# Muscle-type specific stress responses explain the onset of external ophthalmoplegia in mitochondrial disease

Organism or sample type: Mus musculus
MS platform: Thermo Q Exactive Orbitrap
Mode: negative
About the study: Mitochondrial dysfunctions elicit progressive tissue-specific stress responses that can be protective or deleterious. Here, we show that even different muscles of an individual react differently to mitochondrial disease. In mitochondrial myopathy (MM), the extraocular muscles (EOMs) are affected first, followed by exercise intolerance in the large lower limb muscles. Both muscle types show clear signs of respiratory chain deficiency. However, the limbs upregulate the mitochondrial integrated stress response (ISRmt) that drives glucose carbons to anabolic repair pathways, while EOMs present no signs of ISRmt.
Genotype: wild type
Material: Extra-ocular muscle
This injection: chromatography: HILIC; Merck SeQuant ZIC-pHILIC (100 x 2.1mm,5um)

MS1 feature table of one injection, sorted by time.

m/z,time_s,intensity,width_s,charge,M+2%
88.038,658,6.9e5,12,-,-
125.036,658,3.7e5,10,-,-
407.201,659,3.6e6,8,1,-
276.131,659,3.6e6,9,1,-
60.988,659,2.3e6,7,-,-
112.052,659,1.7e6,153,-,-
324.094,659,1.6e6,12,-,-
325.126,659,9.9e5,10,-,-
71.014,659,6.7e5,25,-,-
89.038,659,2.7e5,9,-,-
127.051,660,3.2e6,12,-,-
270.076,660,1.1e6,12,-,-
179.056,662,8.5e5,19,-,-
145.068,662,6.9e5,8,-,-
291.131,662,5.5e5,8,-,-
115.077,662,4.1e5,14,-,-
145.109,662,4.1e5,9,-,-
242.055,662,4.0e5,9,-,-
113.025,662,4.0e5,23,-,-
449.108,662,3.0e5,10,-,-
131.046,663,4.1e6,12,-,-
146.059,663,7.9e5,13,-,-
61.006,664,6.6e6,14,-,-
128.035,664,3.6e6,8,-,-
108.013,664,1.0e6,13,-,-
101.025,664,8.1e5,30,-,-
408.185,664,7.9e5,9,-,-
277.115,664,3.7e5,8,-,-
110.986,665,2.9e6,12,-,-
192.023,665,4.8e5,57,-,-
87.009,666,9.7e5,22,-,-
147.049,667,5.6e6,12,1,-
271.060,667,1.0e6,8,-,-
102.056,667,8.0e5,14,-,-
125.018,667,4.7e5,5,-,-
148.033,667,2.6e5,10,-,-
60.981,669,4.2e6,5,-,-
175.061,670,6.8e5,12,-,-
313.129,670,4.1e5,10,-,-
244.059,671,2.5e6,10,-,-
